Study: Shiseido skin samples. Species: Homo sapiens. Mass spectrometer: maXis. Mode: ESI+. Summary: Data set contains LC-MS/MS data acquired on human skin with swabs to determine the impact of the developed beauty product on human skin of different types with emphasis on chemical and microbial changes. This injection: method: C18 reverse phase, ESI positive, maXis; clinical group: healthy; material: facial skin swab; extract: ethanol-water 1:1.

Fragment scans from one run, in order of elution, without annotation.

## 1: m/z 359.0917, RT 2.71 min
- Dominant, 50-100%: 320.1003, 329.1092
- Intermediate, 15-50%: 249.1123, 177.0060, 98.9743, 250.1180, 187.0781
- Minor, 0-15%: 167.0718, 269.0193, 321.1058, 283.0486, 221.1201, 203.0794, 330.1142, 231.1019, 319.0818, 216.0744, 219.0998, 251.0770, 151.0335, 334.1453, 299.0240, 330.0807, 228.0679, 271.1144, 204.0767, 158.9962, 345.0486, 220.1024, 297.8994, 181.0191, 279.0582, 322.1187, 174.9660, 166.0639, 332.9688

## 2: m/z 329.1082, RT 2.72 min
- Dominant, 50-100%: 320.0999
- Intermediate, 15-50%: 329.1061, 98.9760, 167.0678, 294.9169, 177.0101
- Minor, 0-15%: 187.0722, 249.1161, 107.0504, 312.9310, 271.0471, 158.9926, 219.0984, 204.0773, 319.9355, 248.0790, 221.1184, 258.9013, 219.0166, 321.1081, 186.0393, 170.9970, 212.0623, 239.0705, 237.1148, 256.9443, 189.0876, 185.9943, 261.0901, 312.8890, 313.2022, 190.0609, 276.9161, 320.1937, 320.2360, 240.0361

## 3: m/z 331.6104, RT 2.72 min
- Dominant, 50-100%: 320.1013, 329.1062
- Intermediate, 15-50%: 167.0714, 311.0976, 249.1149, 98.9743, 312.9230
- Minor, 0-15%: 158.9984, 177.0074, 294.9235, 187.0770, 276.9126, 278.0988, 313.0563, 313.2061, 219.1008, 271.0522, 181.0502, 205.0892, 177.0499, 323.9007, 231.1011, 315.0913, 168.0700, 330.0448, 321.1187, 265.1165, 250.1215, 219.0180, 247.0497, 254.8818, 160.0814, 298.8947, 235.0896, 266.0948

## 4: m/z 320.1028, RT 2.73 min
- Dominant, 50-100%: 320.1042
- Intermediate, 15-50%: 188.0717
- Minor, 0-15%: 219.0995, 249.1152, 265.9248, 187.0793, 199.1277, 230.8624, 181.0476, 227.0710, 176.8992, 269.0058, 221.1238, 205.9232, 230.9267, 263.0946, 306.1031, 194.9070, 232.9292, 236.8743, 241.9440, 303.9896, 281.0055, 218.0735, 102.0903, 247.0233, 173.0630, 309.8946, 145.0205, 191.0701, 143.0898, 308.9027, 238.9645, 258.9695, 311.0982, 256.9051

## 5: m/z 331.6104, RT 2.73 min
- Dominant, 50-100%: 320.1016, 312.9245, 167.0709, 329.1024
- Intermediate, 15-50%: 294.9184, 276.9065, 249.1138, 311.0940, 158.9998, 243.0220, 233.0790, 268.8835, 221.1143, 98.9771, 302.8889, 302.0435, 195.0187, 208.0467, 293.1159
- Minor, 0-15%: 239.0775, 219.1024, 219.0282, 146.9989, 259.0448, 169.0699, 140.9843, 109.0322, 250.0928, 259.1154, 237.0331, 272.9002, 322.0665, 170.0711, 325.8146, 224.0517, 189.0858

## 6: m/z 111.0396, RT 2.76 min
- Dominant, 50-100%: 79.0219, 88.0214, 108.0186
- Minor, 0-15%: 105.1327

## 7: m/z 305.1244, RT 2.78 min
- Dominant, 50-100%: 282.1210
- Intermediate, 15-50%: 233.0699, 277.0924, 207.0506, 189.0379, 303.1123, 298.8903, 269.9181
- Minor, 0-15%: 189.0590, 211.0620, 237.0572, 204.9038, 277.9185, 303.1378, 237.8917, 224.8977, 232.0710, 267.9085, 86.0984, 303.1664, 233.9071, 286.9192, 288.1553, 278.0942, 163.0275, 261.0819, 278.2108, 235.8016, 286.9494, 215.0261, 286.3435

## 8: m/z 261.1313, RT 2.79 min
- Dominant, 50-100%: 261.1335
- Minor, 0-15%: 242.9232, 248.9396, 193.9492, 203.9217, 187.8658, 213.9161, 121.0964, 237.0610, 248.0452, 244.0580, 212.9127, 162.9996, 194.1051

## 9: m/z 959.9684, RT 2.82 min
- Dominant, 50-100%: 959.9649
- Minor, 0-15%: 876.3842, 526.5142, 915.1230, 587.2436, 398.4795, 875.6257, 794.6376, 829.1380, 958.0270, 638.2255, 852.5906, 840.1789, 840.6768, 507.9584, 751.2233, 783.3469, 801.1620, 802.6912, 805.6315, 480.4966, 831.5566, 868.2360, 919.8143, 911.0446, 913.0133, 775.6634, 758.2805, 955.9043, 949.9237, 919.5929, 754.2112

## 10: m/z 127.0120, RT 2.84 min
- Dominant, 50-100%: 84.9596, 99.0029
- Intermediate, 15-50%: 118.0287, 109.1005, 120.9800, 102.9738
- Minor, 0-15%: 98.0965, 105.9626, 116.9542

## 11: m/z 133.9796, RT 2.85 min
- Dominant, 50-100%: 133.9785
- Minor, 0-15%: 124.9735

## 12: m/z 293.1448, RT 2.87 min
- Dominant, 50-100%: 293.1433
- Minor, 0-15%: 271.1329, 189.0414, 233.0679, 205.0915, 277.0972, 161.0632, 240.1109, 249.1175, 183.0784, 234.0704, 152.0784, 227.1111, 283.8870, 235.9126, 259.0879, 207.0539, 196.0891, 216.1086, 246.9072, 225.0629, 144.0800, 174.0737, 232.1281, 181.0478, 242.1220, 133.0782, 239.0746, 173.8934, 187.0779, 280.0661, 258.9301, 181.1602, 251.0766, 276.9402

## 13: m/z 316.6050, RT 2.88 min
- Dominant, 50-100%: 305.0971, 249.1104, 314.1042
- Intermediate, 15-50%: 269.9214, 98.9733, 283.0506, 240.0059, 276.0603, 229.9090, 203.9132, 169.9960, 308.0798, 181.0486, 167.0745, 282.0333, 169.0021, 219.1038, 222.0533, 238.9390, 181.0839, 207.0703, 225.0328, 306.9001, 159.0891, 201.1047, 133.0660, 165.0034, 209.0628, 261.0340, 270.0919, 231.0995, 283.0975, 287.9306, 300.9188, 287.0865, 198.0587

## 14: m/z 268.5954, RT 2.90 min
- Dominant, 50-100%: 249.1129
- Intermediate, 15-50%: 257.0860, 250.1170, 187.0758
- Minor, 0-15%: 192.0424, 234.9496, 212.9217, 216.0776, 181.0909, 190.1008, 250.9419, 224.8994, 233.0829, 243.0185, 204.0747, 208.0497, 202.1765, 161.0950, 239.0795, 216.9417, 192.9056, 193.9142, 179.0513, 230.0087, 229.0684

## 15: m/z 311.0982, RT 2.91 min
- Dominant, 50-100%: 294.9211, 97.0334, 240.8857, 193.0511, 257.0425
- Intermediate, 15-50%: 224.0679, 99.1153, 243.0669, 292.8864, 145.0510, 273.8997, 230.9338, 254.8780, 233.8915, 117.0895, 219.1014, 219.0183, 252.9963, 250.0170, 167.0666, 228.8840, 181.0531, 192.0071, 276.9061, 272.8960, 181.0870, 258.8892, 181.1302, 304.9434, 207.1009
- Minor, 0-15%: 295.1017

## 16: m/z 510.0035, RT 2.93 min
- Dominant, 50-100%: 498.4937, 507.4987
- Intermediate, 15-50%: 498.9997, 507.9972
- Minor, 0-15%: 474.9084, 442.9971, 404.1312, 498.6048, 499.9819, 392.3578, 318.0065, 340.9952, 285.0667, 204.1016, 391.2455, 493.7993, 188.9862, 453.9460, 314.8725, 153.0007, 451.4775, 469.8634, 499.5933, 404.4982, 268.0697, 454.9414, 85.0293, 395.4830, 393.8164, 433.9698, 438.7979, 387.8770, 311.1429, 507.2369, 316.8574, 366.7835

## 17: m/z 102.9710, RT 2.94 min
- Dominant, 50-100%: 84.9593
- Intermediate, 15-50%: 102.9716, 88.0241, 97.0284
- Minor, 0-15%: 98.0263, 79.0165

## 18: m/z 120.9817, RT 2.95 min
- Dominant, 50-100%: 84.9602, 102.9703
- Intermediate, 15-50%: 120.9809
- Minor, 0-15%: 84.9838, 91.0248

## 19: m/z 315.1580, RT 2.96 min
- Dominant, 50-100%: 315.1560
- Intermediate, 15-50%: 312.9298
- Minor, 0-15%: 177.0020, 237.9008, 260.9189, 262.1367, 271.1289, 278.8802, 296.9144, 190.0010, 277.1028, 196.0719, 281.9010, 293.1393, 280.1140, 307.2145, 201.0083, 251.0733, 284.1144, 313.0538, 233.8955, 294.9228, 305.0761, 189.0572, 287.1130, 276.9056, 234.0774, 145.0235, 202.1217, 257.0458, 260.8463, 216.8900, 258.8943, 271.8883, 279.1327

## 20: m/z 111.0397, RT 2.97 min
- Dominant, 50-100%: 88.0244
- Intermediate, 15-50%: 97.0271, 79.0206, 100.0377, 88.0028, 91.0293, 99.0143, 88.0499, 87.0041, 92.9881, 92.9523
- Minor, 0-15%: 81.9005

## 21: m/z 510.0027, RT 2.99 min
- Dominant, 50-100%: 498.4911, 507.5032
- Intermediate, 15-50%: 451.4862, 477.6581, 299.9560, 482.8952, 95.0102, 433.9220, 461.0608, 110.0723, 507.9879, 433.9528, 427.1351, 499.4829, 381.2586, 342.9342, 407.8888, 459.1534, 181.0479
- Minor, 0-15%: 396.0186, 480.5055, 254.8742, 426.8500, 386.4339, 502.6531, 507.0982, 318.9256, 466.2769, 314.0759, 475.1187, 475.8121, 481.8311, 404.4830, 219.0983, 507.8892, 378.8313

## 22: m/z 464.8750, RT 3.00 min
- Dominant, 50-100%: 446.8544, 428.8445, 392.8332, 350.8778, 368.8885
- Intermediate, 15-50%: 410.8426, 447.8719, 332.8593, 455.2524, 412.8202, 297.8414, 311.0948, 429.8503, 370.8892, 370.1717, 352.8753, 361.3692, 354.0398, 385.1843, 431.0648, 314.8577, 429.8776, 181.9647, 365.0355, 428.7859, 430.8499, 155.1408, 189.0410, 265.1625, 428.3423, 311.8541, 414.1151, 384.1237, 137.0619, 316.8505, 365.4379

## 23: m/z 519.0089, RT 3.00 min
- Dominant, 50-100%: 507.4980, 498.4990
- Intermediate, 15-50%: 451.4896, 510.0250
- Minor, 0-15%: 370.8064, 507.9959, 519.0034, 332.0638, 388.8156, 389.8919, 391.9534, 473.2880, 306.9888, 424.9398, 223.9250, 280.1564, 509.9944, 415.9052, 425.2247, 387.7967, 415.1744, 488.7729, 114.0548, 386.4665, 428.8275, 327.1043, 373.8971, 510.5040, 235.9842, 342.9156, 161.0605, 446.7946, 374.8094, 336.1260, 375.1890, 488.8234

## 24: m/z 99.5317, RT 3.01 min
- Dominant, 50-100%: 88.0237, 97.0298, 79.0169
- Intermediate, 15-50%: 87.0050, 89.0227, 77.9980
- Minor, 0-15%: 82.0128

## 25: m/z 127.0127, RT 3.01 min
- Dominant, 50-100%: 108.9870, 127.0130, 117.0132, 99.0049

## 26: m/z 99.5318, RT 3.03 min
- Dominant, 50-100%: 88.0227, 79.0183, 97.0284
- Intermediate, 15-50%: 89.0220, 97.0068
- Minor, 0-15%: 88.1182

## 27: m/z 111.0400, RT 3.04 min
- Dominant, 50-100%: 99.0149, 88.0242, 79.0210
- Intermediate, 15-50%: 97.0302, 109.0381, 95.0841
- Minor, 0-15%: 80.9355

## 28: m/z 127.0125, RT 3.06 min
- Dominant, 50-100%: 84.9603
- Intermediate, 15-50%: 99.0188, 118.0029, 108.9862, 121.9884, 117.9271

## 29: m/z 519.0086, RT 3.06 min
- Dominant, 50-100%: 507.4984, 498.4919
- Intermediate, 15-50%: 508.0009, 504.0793
- Minor, 0-15%: 499.0074, 175.9977, 451.4854, 467.8193, 498.5930, 392.3483, 453.1992, 510.0417, 499.4994, 440.8268, 516.4904, 232.9216, 272.9141, 330.9589, 511.0226, 342.9223, 236.9646, 308.0432, 500.2747, 287.7885, 206.0950, 448.8036, 293.9069, 340.1380, 495.2909, 517.0071, 444.8148, 486.1556, 342.8235, 448.5302, 341.9437, 387.1328

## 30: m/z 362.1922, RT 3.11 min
- Dominant, 50-100%: 362.1881
- Minor, 0-15%: 149.0341, 253.8282, 348.9782, 352.6838, 342.2301, 189.0428, 300.8967, 315.8754, 181.0461, 203.0701, 337.9619, 297.0709, 337.6741, 343.0674, 293.0777, 194.9037, 331.8898, 291.0946, 263.0765, 272.8818, 322.6901, 283.9926, 331.2261, 273.8930, 357.8889, 326.0828

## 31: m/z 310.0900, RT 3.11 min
- Dominant, 50-100%: 269.9210, 263.8846, 181.0420, 165.0415, 251.9138, 270.0498, 285.9924
- Intermediate, 15-50%: 299.9019, 157.0116, 281.9268, 221.9114, 260.9149, 262.9319, 269.1259, 278.0702, 233.9138, 277.9229, 290.8962, 299.0932, 281.0170, 286.9481, 271.9335, 272.9001, 272.8802, 270.9950, 307.0952, 209.0152
- Minor, 0-15%: 294.9149, 260.1126, 119.9852

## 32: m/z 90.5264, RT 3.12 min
- Dominant, 50-100%: 88.0231
- Intermediate, 15-50%: 88.5233

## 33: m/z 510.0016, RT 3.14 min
- Dominant, 50-100%: 507.4956, 498.4942, 507.9950
- Intermediate, 15-50%: 487.7364, 453.9313, 440.8278, 380.7823, 332.3535, 277.8534, 499.5120, 442.9806, 499.6790, 492.2114, 376.8227, 389.7936, 363.4088, 247.9272, 454.7884, 95.0096, 438.8120, 355.8598, 493.3043, 376.7855, 451.4969, 342.8883, 433.9277, 246.9287, 500.0162
- Minor, 0-15%: 464.4305, 498.9839, 387.8481, 281.0537, 332.1843, 433.9811, 468.3409, 272.8849

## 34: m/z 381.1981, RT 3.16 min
- Dominant, 50-100%: 381.1969
- Minor, 0-15%: 359.1829, 133.0867, 218.0999, 373.2172, 277.0988, 89.0611, 233.0678, 251.0810, 373.7099, 189.0417, 315.6590, 147.1038, 306.1458, 267.0951, 284.1556, 332.0494, 259.0664, 355.8653, 349.8625, 314.8859, 328.2031, 330.3911, 360.8654, 361.0218, 359.6811, 336.9113, 276.1565, 232.9286, 177.1217, 345.3809, 177.1065, 321.8891, 287.8308, 354.3630, 324.2383

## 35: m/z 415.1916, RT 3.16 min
- Dominant, 50-100%: 392.1852
- Intermediate, 15-50%: 251.0804, 392.6888, 233.0688, 277.1049, 393.1840, 189.0414, 409.1773, 381.1979, 279.9605
- Minor, 0-15%: 190.0444, 320.8957, 290.8922, 322.3359, 348.1544, 386.8887, 341.8595, 370.1708, 207.0532, 326.1380, 329.9011, 283.8530, 389.2690, 234.0753, 145.0180, 330.3812, 350.8736, 237.0565, 314.8895, 351.8547, 324.8152, 390.3528, 368.8633, 281.0947, 379.3903, 320.8503

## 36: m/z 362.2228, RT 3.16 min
- Dominant, 50-100%: 177.1119, 89.0619, 133.0878
- Intermediate, 15-50%: 134.0898, 312.9420, 174.1323, 342.8626, 155.0998, 265.1671, 220.8864, 279.0756, 124.0796, 353.2021, 338.0734, 355.1534, 341.8994, 195.1220, 360.2507, 241.1525, 325.8788, 120.0943, 137.1330, 91.0613, 260.1931, 342.9888, 259.1354, 326.8672, 340.4155, 332.2174, 224.9342, 234.2804, 321.8935, 359.8618
- Minor, 0-15%: 179.0985, 173.1330, 305.0837

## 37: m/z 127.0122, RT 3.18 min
- Dominant, 50-100%: 99.0019
- Intermediate, 15-50%: 114.0457, 107.9729, 84.9582, 108.9878
- Minor, 0-15%: 93.8791

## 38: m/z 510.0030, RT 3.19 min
- Dominant, 50-100%: 507.4980, 498.4920
- Intermediate, 15-50%: 507.9969, 453.9517, 229.9207
- Minor, 0-15%: 505.2391, 498.9837, 329.0075, 501.2947, 508.0940, 337.8737, 416.1635, 336.0927, 473.2634, 490.4827, 385.7741, 395.4712, 480.9837, 446.0608, 399.8647, 451.4778, 506.8027, 479.5790, 97.0287, 499.4914, 316.8763, 362.9262, 470.7956, 499.0192, 166.0498, 353.6868, 482.8305, 429.8486, 471.8113, 328.9744, 463.1496

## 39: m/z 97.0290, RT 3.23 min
- Dominant, 50-100%: 78.9973, 88.0221

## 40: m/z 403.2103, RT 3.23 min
- Dominant, 50-100%: 403.2093
- Intermediate, 15-50%: 401.1594, 133.0902, 360.2242
- Minor, 0-15%: 343.8649, 368.8615, 262.1245, 347.8500, 392.8602, 177.1129, 254.1387, 389.8532, 301.8210, 189.0464, 382.9695, 352.1992, 277.0899, 356.8368, 205.0940, 381.6946, 328.1710, 315.8784, 314.8422, 339.8792, 359.2613, 221.1187, 289.8311, 218.1290, 110.0708, 319.8406, 332.8528, 365.8599, 350.8813, 233.0624, 251.0698, 222.1156
